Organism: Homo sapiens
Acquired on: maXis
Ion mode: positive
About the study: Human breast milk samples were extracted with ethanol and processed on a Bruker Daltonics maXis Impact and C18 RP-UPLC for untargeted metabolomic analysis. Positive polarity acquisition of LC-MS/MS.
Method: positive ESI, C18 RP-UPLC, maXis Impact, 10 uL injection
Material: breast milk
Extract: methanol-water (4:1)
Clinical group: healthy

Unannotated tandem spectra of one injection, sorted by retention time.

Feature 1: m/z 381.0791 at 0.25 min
(381.078,100),
(245.048,5),
(192.056,3),
(263.070,3),
(186.076,3),
(167.017,2)

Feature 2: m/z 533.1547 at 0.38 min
(362.096,100),
(191.038,43),
(353.091,42),
(272.064,36),
(263.060,29),
(281.071,26),
(200.044,23),
(182.032,17),
(279.036,14),
(344.086,13),
(321.048,11),
(261.027,10),
(363.097,6),
(273.067,6),
(251.058,5),
(363.060,5),
(332.084,5),
(381.072,5),
(242.055,4),
(254.053,3),
(127.038,3),
(364.084,2)

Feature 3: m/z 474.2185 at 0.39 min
(132.101,100),
(86.097,30),
(145.048,11),
(127.040,5),
(85.029,4),
(163.058,4),
(97.027,3),
(133.101,2)

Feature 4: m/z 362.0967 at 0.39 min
(191.038,100),
(279.039,57),
(261.025,57),
(182.033,48),
(219.018,29),
(145.049,26),
(161.025,21),
(127.037,20),
(200.045,19),
(170.997,18),
(201.009,17),
(158.995,17),
(321.056,16),
(98.973,16),
(263.060,16),
(347.092,15),
(237.027,15),
(97.028,13),
(152.021,13),
(189.007,13),
(305.085,13),
(272.065,12)

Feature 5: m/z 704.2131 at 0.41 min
(365.105,100),
(362.097,28),
(163.060,11),
(366.110,6),
(353.091,5),
(325.113,4),
(145.049,4),
(272.064,3)

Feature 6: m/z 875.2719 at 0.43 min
(362.096,100),
(533.153,12),
(363.100,9),
(353.090,5),
(533.659,4),
(364.094,2)

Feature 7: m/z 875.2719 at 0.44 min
(362.096,100),
(533.154,15),
(363.096,7),
(353.091,6),
(533.657,6),
(364.092,3),
(534.157,2)

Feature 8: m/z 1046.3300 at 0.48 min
(362.097,100),
(533.155,44),
(365.106,18),
(533.655,15),
(363.098,8),
(163.058,7),
(534.161,5),
(325.115,5),
(343.123,4),
(534.658,3),
(364.094,3),
(366.139,3)

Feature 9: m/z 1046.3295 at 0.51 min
(362.096,100),
(533.155,41),
(365.105,21),
(533.655,15),
(363.099,9),
(325.114,6),
(534.162,5),
(163.062,4),
(366.140,3),
(343.125,2)

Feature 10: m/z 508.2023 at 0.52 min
(120.080,100),
(166.087,56),
(365.102,15),
(121.081,6),
(149.059,5),
(103.052,5),
(145.049,5),
(107.047,4),
(127.039,4),
(167.086,3),
(204.086,3),
(132.050,3),
(167.056,2),
(109.031,2),
(321.062,2)

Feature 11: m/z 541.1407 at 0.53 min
(276.999,100),
(379.035,33),
(397.042,28),
(228.978,24),
(289.002,20),
(295.014,20),
(234.991,17),
(163.064,14),
(370.085,14),
(145.051,13),
(337.025,12),
(271.050,11),
(280.051,11),
(297.010,11),
(398.048,11),
(174.966,10),
(381.037,10),
(188.987,9),
(233.989,9),
(365.097,9),
(380.042,9),
(362.077,8)

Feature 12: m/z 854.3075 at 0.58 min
(511.162,100),
(204.087,62),
(512.167,30),
(366.139,24),
(168.065,19),
(365.106,13),
(138.053,13),
(186.077,11),
(126.052,8),
(367.143,6),
(513.165,5),
(528.190,5),
(205.093,3),
(166.088,3),
(187.082,3),
(514.163,2),
(108.041,2),
(337.098,2),
(362.090,2)

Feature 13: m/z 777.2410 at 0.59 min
(362.098,100),
(435.125,55),
(397.043,24),
(433.016,22),
(436.127,15),
(277.002,15),
(353.092,14),
(435.014,14),
(337.023,10),
(415.057,7),
(296.008,6),
(436.017,6),
(319.031,6),
(365.100,6),
(297.012,6),
(329.031,5),
(363.126,5),
(272.059,5),
(379.031,4),
(321.041,4),
(168.067,4),
(191.038,4)

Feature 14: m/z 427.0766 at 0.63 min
(279.039,100),
(261.030,82),
(237.028,24),
(161.011,19),
(201.006,18),
(177.001,14),
(280.042,13),
(262.031,12),
(158.996,12),
(231.016,11),
(171.003,10),
(189.007,9),
(207.017,9),
(185.008,9),
(219.015,7),
(242.106,7),
(191.033,6),
(144.073,6),
(319.336,6),
(255.038,6),
(181.046,5),
(287.995,5)

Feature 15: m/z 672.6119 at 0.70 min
(362.096,100),
(191.038,32),
(272.062,29),
(353.088,18),
(381.072,16),
(281.062,16),
(483.141,15),
(622.040,14),
(242.050,11),
(200.045,10),
(251.057,10),
(321.078,9),
(321.045,9),
(344.082,9),
(236.058,7),
(483.106,7),
(261.033,6),
(255.026,6),
(182.039,6),
(170.031,6),
(279.047,6),
(354.017,6)

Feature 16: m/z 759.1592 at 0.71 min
(483.101,100),
(279.038,72),
(417.051,53),
(321.051,41),
(261.030,37),
(603.141,35),
(435.058,30),
(437.064,19),
(484.111,15),
(297.050,13),
(393.077,12),
(604.164,9),
(237.023,7),
(441.097,7),
(263.059,7),
(387.056,7),
(441.479,7),
(513.103,6),
(399.021,6),
(281.040,6),
(339.042,6),
(419.055,6)

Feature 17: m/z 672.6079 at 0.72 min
(362.096,100),
(272.066,33),
(281.069,24),
(191.037,18),
(353.088,17),
(344.088,15),
(200.043,14),
(263.057,14),
(364.094,12),
(182.031,10),
(363.097,10),
(483.091,7),
(332.090,6),
(273.067,6),
(323.080,6),
(261.032,6),
(393.068,5),
(321.049,5),
(622.030,5),
(279.047,5),
(381.074,5),
(191.162,5)

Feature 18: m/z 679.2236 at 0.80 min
(365.109,100),
(366.111,15),
(248.006,11),
(321.050,8),
(269.011,7),
(362.097,6),
(264.058,6),
(299.000,6),
(368.955,6),
(91.041,6),
(642.975,5),
(261.022,5),
(386.102,5),
(465.535,5),
(337.097,5),
(358.002,5),
(260.040,4),
(215.020,4),
(450.924,4),
(498.992,4),
(285.079,4)

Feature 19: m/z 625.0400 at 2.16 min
(622.029,100),
(623.032,30),
(540.008,14),
(477.987,5),
(558.017,5),
(393.972,4),
(475.990,3),
(541.009,3),
(415.973,2),
(413.982,2),
(455.991,2)

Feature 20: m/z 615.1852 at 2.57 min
(337.104,100),
(338.109,31),
(301.073,17),
(371.065,4),
(519.926,4),
(156.028,3),
(492.011,3),
(335.002,3),
(354.975,3),
(430.462,3),
(189.059,3),
(544.252,3),
(339.121,3),
(438.977,2),
(559.347,2),
(432.025,2),
(560.038,2),
(336.027,2),
(555.959,2),
(558.012,2),
(465.050,2),
(477.059,2)

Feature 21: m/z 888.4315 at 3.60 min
(286.178,100),
(183.150,26),
(211.144,18),
(219.111,14),
(287.180,14),
(120.076,13),
(348.158,13),
(622.030,12),
(191.117,10),
(874.416,9),
(743.828,9),
(212.156,8),
(773.357,8),
(227.080,7),
(449.251,7),
(132.984,7),
(863.388,7),
(113.071,7),
(866.896,6),
(824.912,6),
(642.790,6),
(286.137,6)

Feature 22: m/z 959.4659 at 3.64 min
(286.175,100),
(211.144,24),
(183.148,22),
(287.180,12),
(184.149,8),
(859.147,5),
(189.123,5),
(858.903,5),
(830.628,5),
(385.238,4),
(787.863,4),
(887.662,4),
(284.167,4),
(858.376,3),
(888.153,3),
(288.171,3),
(687.311,3),
(252.127,3),
(644.292,3),
(726.084,3),
(614.323,3),
(782.039,3)

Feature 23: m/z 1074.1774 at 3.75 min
(286.176,100),
(189.125,14),
(287.175,14),
(211.142,13),
(183.151,11),
(157.061,8),
(212.148,8),
(979.180,6),
(774.654,6),
(96.037,6),
(1011.815,5),
(602.312,5),
(571.407,5),
(463.246,5),
(288.164,5),
(821.840,5),
(940.427,5),
(907.759,5),
(979.133,5),
(979.461,5),
(1011.485,5),
(125.068,5)

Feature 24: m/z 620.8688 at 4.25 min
(540.005,100),
(477.988,42),
(558.018,32),
(455.988,25),
(393.972,21),
(475.995,18),
(415.973,13),
(331.956,11),
(541.008,10),
(413.979,9),
(351.959,8),
(478.995,6),
(311.948,6),
(289.941,6),
(457.982,5),
(291.941,5),
(352.943,4),
(395.969,4),
(269.937,4),
(391.977,4),
(287.942,4),
(520.000,4)

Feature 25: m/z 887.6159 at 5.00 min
(226.119,100),
(183.148,40),
(211.143,30),
(323.172,21),
(198.125,20),
(136.075,17),
(115.086,16),
(354.173,16),
(436.257,15),
(367.235,15),
(129.099,14),
(325.188,14),
(212.143,14),
(245.128,14),
(327.168,13),
(110.071,13),
(598.306,13),
(629.329,13),
(159.094,12),
(716.360,12),
(169.133,11),
(387.195,11)

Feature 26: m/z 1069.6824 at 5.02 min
(226.118,100),
(183.148,39),
(211.141,32),
(323.169,24),
(198.124,24),
(436.253,23),
(470.239,22),
(640.378,21),
(511.284,20),
(354.174,19),
(1059.615,19),
(625.372,17),
(453.249,16),
(753.445,15),
(624.368,15),
(598.300,15),
(212.144,14),
(327.167,13),
(339.201,13),
(697.367,13),
(227.120,13),
(507.227,12)

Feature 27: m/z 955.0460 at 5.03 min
(226.119,100),
(211.145,45),
(183.148,42),
(226.160,26),
(716.351,22),
(245.127,22),
(629.328,22),
(115.087,21),
(624.364,21),
(453.251,21),
(323.168,20),
(578.308,20),
(436.257,20),
(268.164,19),
(233.129,19),
(169.132,19),
(410.237,18),
(120.080,18),
(507.219,18),
(198.122,16),
(604.328,16),
(917.464,15)

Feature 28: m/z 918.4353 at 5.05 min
(226.117,100),
(183.149,61),
(211.143,46),
(323.171,34),
(624.370,31),
(640.378,30),
(198.124,24),
(436.254,24),
(354.177,23),
(511.289,23),
(327.168,20),
(640.885,19),
(197.128,18),
(245.128,17),
(227.121,17),
(339.202,17),
(507.223,16),
(453.246,16),
(325.187,16),
(697.375,15),
(110.070,15),
(470.248,15)

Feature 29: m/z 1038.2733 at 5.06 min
(226.118,100),
(211.144,44),
(183.147,40),
(115.087,34),
(436.252,31),
(245.133,26),
(323.167,25),
(340.158,24),
(198.125,24),
(169.132,20),
(282.178,20),
(136.073,20),
(217.135,19),
(227.118,18),
(473.238,17),
(624.366,17),
(453.244,17),
(604.330,16),
(201.119,16),
(730.408,15),
(181.094,14),
(261.126,14)

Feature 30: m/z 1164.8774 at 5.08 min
(226.117,100),
(211.144,85),
(183.148,59),
(436.254,45),
(640.376,41),
(624.370,34),
(511.287,33),
(327.165,32),
(323.171,28),
(470.245,28),
(697.379,27),
(598.304,27),
(354.176,26),
(1059.616,25),
(1143.661,22),
(1060.629,22),
(437.259,20),
(198.124,20),
(324.233,19),
(226.154,19),
(1015.823,18),
(309.153,18)

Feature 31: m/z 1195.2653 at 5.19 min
(226.118,100),
(286.140,84),
(436.253,78),
(268.128,71),
(309.155,65),
(399.220,59),
(183.148,56),
(323.172,50),
(371.229,48),
(327.166,47),
(470.243,46),
(381.215,46),
(511.295,38),
(211.145,36),
(1060.932,36),
(862.493,35),
(1143.650,34),
(697.371,33),
(388.169,32),
(1060.604,29),
(298.178,27),
(970.035,27)

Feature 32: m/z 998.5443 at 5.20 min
(226.119,100),
(211.144,60),
(183.148,49),
(323.173,37),
(624.365,35),
(268.130,31),
(381.211,29),
(436.257,27),
(399.220,25),
(697.369,25),
(286.135,24),
(198.122,21),
(511.289,20),
(371.230,20),
(327.165,19),
(533.306,19),
(453.249,18),
(115.084,17),
(426.232,16),
(212.140,15),
(598.303,15),
(226.154,15)

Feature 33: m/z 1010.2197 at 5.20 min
(226.117,100),
(183.147,50),
(198.125,44),
(339.203,34),
(511.291,30),
(261.125,28),
(217.132,28),
(268.125,24),
(211.143,23),
(436.244,22),
(286.143,21),
(340.167,21),
(507.224,21),
(425.257,19),
(115.087,19),
(624.363,19),
(354.168,18),
(327.172,17),
(697.365,17),
(371.243,17),
(284.201,17),
(323.173,17)

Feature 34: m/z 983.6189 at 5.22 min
(226.118,100),
(211.141,39),
(183.146,26),
(507.220,26),
(226.160,25),
(323.167,23),
(197.127,23),
(230.113,23),
(115.086,18),
(241.097,18),
(697.376,17),
(511.286,17),
(598.305,17),
(464.240,16),
(261.124,16),
(625.380,16),
(626.369,16),
(946.518,15),
(624.377,15),
(568.820,15),
(440.246,15),
(584.346,14)

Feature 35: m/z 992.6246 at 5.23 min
(226.118,100),
(183.150,52),
(211.143,34),
(354.178,32),
(436.259,30),
(323.170,29),
(453.245,25),
(640.372,25),
(507.225,24),
(197.129,22),
(511.289,21),
(110.069,21),
(327.165,20),
(169.136,19),
(286.140,19),
(371.228,19),
(408.222,18),
(226.152,17),
(448.230,16),
(355.177,16),
(624.368,15),
(396.223,15)

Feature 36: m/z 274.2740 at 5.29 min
(274.272,100),
(256.266,19),
(257.267,14),
(106.084,11),
(237.097,8),
(88.073,5),
(146.862,5),
(230.250,4),
(102.088,4),
(184.034,4),
(212.235,4),
(183.977,4),
(239.134,4),
(215.101,4),
(103.096,3),
(146.998,3),
(205.034,3),
(219.047,3),
(223.059,3),
(200.096,3),
(246.056,3),
(136.948,3)

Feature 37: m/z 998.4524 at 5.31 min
(226.118,100),
(211.146,41),
(183.148,39),
(323.169,32),
(453.249,29),
(436.259,27),
(354.180,25),
(624.373,24),
(381.211,23),
(169.135,21),
(339.162,20),
(399.223,20),
(198.128,20),
(325.183,18),
(298.182,17),
(905.491,17),
(598.284,17),
(889.512,16),
(663.418,16),
(452.288,16),
(729.421,16),
(245.128,15)

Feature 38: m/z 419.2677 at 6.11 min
(265.132,100),
(247.121,59),
(229.111,15),
(266.134,10),
(283.144,10),
(211.099,9),
(248.124,4),
(230.113,3),
(419.269,3)

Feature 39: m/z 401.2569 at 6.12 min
(265.132,100),
(247.121,74),
(229.110,21),
(249.155,15),
(283.141,14),
(211.100,14),
(266.138,10),
(248.122,7),
(267.135,3),
(288.146,2),
(247.086,2)

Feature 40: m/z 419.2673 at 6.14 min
(265.132,100),
(247.121,56),
(229.110,12),
(211.101,10),
(283.143,10),
(248.125,7),
(266.139,7),
(419.271,3)

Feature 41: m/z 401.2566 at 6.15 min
(265.132,100),
(247.122,63),
(249.152,12),
(211.100,12),
(283.147,11),
(229.108,11),
(248.127,6),
(309.172,6),
(291.167,4),
(266.134,4),
(265.176,3),
(231.081,3),
(212.102,3),
(309.970,3),
(255.193,3),
(385.280,2),
(215.019,2),
(343.208,2),
(123.008,2),
(247.085,2),
(207.001,2),
(310.991,2)

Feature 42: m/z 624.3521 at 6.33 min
(622.028,100),
(540.006,16),
(477.988,7),
(393.971,5),
(558.016,5),
(475.993,4),
(455.988,4),
(541.003,3),
(413.974,2),
(351.959,2),
(331.952,2)

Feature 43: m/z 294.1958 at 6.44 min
(275.153,100),
(131.002,43),
(167.022,33),
(149.010,32),
(223.049,22),
(257.147,17),
(239.133,12),
(116.985,11),
(240.131,9),
(211.944,8),
(135.116,8),
(137.018,8),
(224.044,8),
(194.045,8),
(113.963,7),
(277.132,7),
(109.103,7),
(119.083,7),
(145.088,7),
(274.190,7),
(245.067,7),
(136.921,7)

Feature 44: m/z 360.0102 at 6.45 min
(275.151,100),
(293.164,58),
(257.140,43),
(276.154,19),
(239.131,17),
(167.020,10),
(161.029,8),
(81.090,8),
(184.238,6),
(294.161,6),
(95.085,5),
(317.997,5),
(163.075,5),
(225.019,5),
(333.962,5),
(311.983,5),
(301.159,5),
(146.996,5),
(249.042,5),
(133.105,4),
(188.916,4),
(309.948,4)

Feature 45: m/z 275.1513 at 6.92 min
(275.152,100),
(257.143,36),
(239.131,16),
(258.144,5),
(240.132,4),
(259.177,3),
(223.144,3),
(271.793,3),
(164.964,2),
(221.129,2),
(225.121,2),
(133.016,2),
(122.100,2),
(201.008,2),
(217.070,2),
(169.140,2),
(261.148,2),
(212.140,2),
(236.037,2),
(149.075,2),
(231.110,2)

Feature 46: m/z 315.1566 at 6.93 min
(275.153,100),
(293.163,47),
(257.143,31),
(239.130,20),
(149.059,15),
(271.101,10),
(276.156,9),
(105.032,9),
(253.088,7),
(294.169,7),
(269.083,6),
(170.994,5),
(149.019,5),
(298.172,5),
(165.032,5),
(309.151,4),
(258.146,4),
(251.071,4),
(255.103,4),
(245.149,4),
(84.961,3),
(205.072,3)

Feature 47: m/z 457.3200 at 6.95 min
(275.153,100),
(293.163,42),
(257.143,25),
(239.132,13),
(276.156,11),
(311.176,7),
(294.167,5),
(277.185,5),
(258.144,4)

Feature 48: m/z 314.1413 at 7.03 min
(275.153,100),
(293.163,46),
(257.142,34),
(149.058,14),
(276.160,12),
(239.137,11),
(294.163,11),
(277.154,9),
(146.022,8),
(105.034,7),
(144.996,7),
(179.049,7),
(126.974,7),
(205.073,6),
(197.012,6),
(271.104,6),
(180.046,6),
(146.970,6),
(109.103,6),
(311.185,5),
(167.064,5),
(262.049,5)

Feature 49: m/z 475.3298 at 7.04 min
(275.153,100),
(293.164,61),
(257.142,28),
(276.157,19),
(239.133,16),
(294.168,7),
(311.185,6),
(295.164,5),
(258.148,5),
(457.318,5),
(291.117,4),
(292.125,4),
(337.207,4),
(341.227,3),
(421.460,3),
(293.118,3),
(293.245,3),
(167.030,3),
(277.193,3),
(217.072,3),
(427.018,3),
(439.315,3)

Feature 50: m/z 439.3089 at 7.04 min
(275.153,100),
(293.163,59),
(257.143,13),
(311.172,12),
(239.132,10),
(276.150,10),
(294.169,7),
(395.097,3),
(315.143,3),
(119.029,3),
(349.823,3),
(114.944,3),
(298.174,3),
(263.026,3),
(435.118,3),
(258.152,2),
(437.198,2),
(333.169,2),
(157.053,2),
(236.038,2),
(245.149,2),
(208.066,2)

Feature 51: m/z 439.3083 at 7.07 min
(275.153,100),
(293.164,52),
(257.143,23),
(239.134,17),
(240.132,7),
(276.155,7),
(258.143,6),
(419.176,5),
(294.168,4),
(354.207,4),
(335.177,4),
(356.188,4),
(238.153,4),
(437.198,3),
(149.049,3),
(188.999,3),
(95.092,3),
(173.014,3),
(264.117,3),
(172.982,3),
(353.200,3),
(144.942,3)

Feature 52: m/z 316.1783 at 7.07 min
(275.153,100),
(293.164,41),
(149.059,22),
(239.130,16),
(257.143,16),
(276.154,13),
(294.170,8),
(215.039,6),
(271.096,6),
(185.011,6),
(269.082,6),
(162.997,5),
(161.013,5),
(155.037,4),
(240.137,4),
(95.090,4),
(274.967,4),
(228.971,3),
(252.242,3),
(149.010,3),
(209.904,3),
(144.994,3)

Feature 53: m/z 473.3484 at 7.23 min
(303.184,100),
(223.049,87),
(377.222,43),
(167.022,38),
(149.012,36),
(217.127,36),
(359.213,35),
(285.177,35),
(322.225,28),
(131.000,26),
(321.192,18),
(112.028,17),
(360.210,13),
(322.726,12),
(211.206,12),
(226.130,11),
(304.187,11),
(267.162,9),
(378.222,9),
(339.222,7),
(123.115,7),
(286.177,7)

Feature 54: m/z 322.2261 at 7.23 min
(303.183,100),
(167.022,31),
(131.001,18),
(267.162,18),
(149.013,16),
(304.185,16),
(285.176,15),
(95.084,9),
(168.027,9),
(285.236,8),
(279.108,8),
(223.044,8),
(169.023,7),
(93.018,5),
(305.174,5),
(286.180,5),
(299.121,5),
(116.991,5),
(278.099,5),
(205.042,5),
(185.029,4),
(131.985,4)

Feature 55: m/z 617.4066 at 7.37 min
(315.164,100),
(540.007,37),
(333.173,37),
(477.985,24),
(415.977,21),
(334.171,20),
(558.011,20),
(393.964,19),
(509.744,17),
(303.187,16),
(455.988,15),
(317.174,15),
(467.198,13),
(339.166,11),
(413.973,11),
(151.149,11),
(331.955,10),
(321.263,10),
(451.049,10),
(313.922,10),
(319.171,10),
(302.220,10)

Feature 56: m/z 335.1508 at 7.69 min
(317.179,100),
(174.990,46),
(189.002,30),
(131.000,25),
(140.982,24),
(142.983,23),
(190.997,20),
(158.995,20),
(318.183,19),
(157.016,19),
(333.152,18),
(185.009,18),
(182.996,18),
(153.991,17),
(331.132,17),
(166.999,16),
(149.060,16),
(283.116,14),
(169.015,13),
(211.008,11),
(190.006,11),
(156.997,11)

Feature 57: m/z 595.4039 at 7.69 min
(335.189,100),
(317.179,81),
(336.192,22),
(318.182,20),
(301.199,4),
(337.192,4),
(353.201,3)

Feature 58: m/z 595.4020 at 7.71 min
(335.190,100),
(317.179,67),
(318.182,17),
(336.194,15),
(301.203,3),
(337.194,3),
(354.205,2)

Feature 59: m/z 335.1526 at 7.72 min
(317.177,100),
(149.009,36),
(170.995,33),
(174.992,30),
(185.011,28),
(176.985,28),
(209.010,27),
(190.997,26),
(161.010,26),
(189.008,25),
(318.182,22),
(168.996,22),
(333.154,22),
(132.995,22),
(157.017,20),
(179.018,19),
(149.061,19),
(167.019,18),
(110.973,17),
(165.000,16),
(156.980,16),
(177.025,16)

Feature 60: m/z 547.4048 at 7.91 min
(329.201,100),
(311.189,82),
(293.178,31),
(312.197,18),
(330.201,11),
(294.181,5),
(331.229,4),
(335.183,4),
(494.429,3),
(171.030,3),
(337.228,3),
(343.204,3),
(269.962,3),
(162.909,3),
(528.475,3),
(273.136,3),
(377.189,3),
(487.107,3),
(179.106,3),
(313.191,3),
(417.244,3),
(313.216,3)

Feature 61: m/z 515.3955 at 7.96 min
(331.216,100),
(223.048,71),
(387.244,58),
(350.257,57),
(313.206,56),
(231.143,51),
(112.029,26),
(313.274,26),
(350.756,26),
(405.255,22),
(349.226,19),
(167.020,19),
(295.193,17),
(149.009,15),
(224.053,12),
(388.249,11),
(240.150,11),
(225.060,10),
(241.061,10),
(95.084,9),
(314.200,9),
(131.003,8)

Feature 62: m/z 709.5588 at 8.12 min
(379.281,100),
(353.267,39),
(380.286,25),
(354.271,12),
(381.291,4),
(337.167,4),
(351.250,2)

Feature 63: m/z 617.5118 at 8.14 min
(617.513,100),
(335.168,62),
(337.168,51),
(540.008,30),
(334.173,22),
(189.005,18),
(477.991,14),
(339.163,14),
(558.017,13),
(353.176,12),
(203.023,11),
(333.149,11),
(415.969,9),
(336.178,9),
(393.973,8),
(239.061,8),
(338.165,7),
(237.115,7),
(201.012,7),
(255.072,7),
(269.077,7),
(413.977,6)
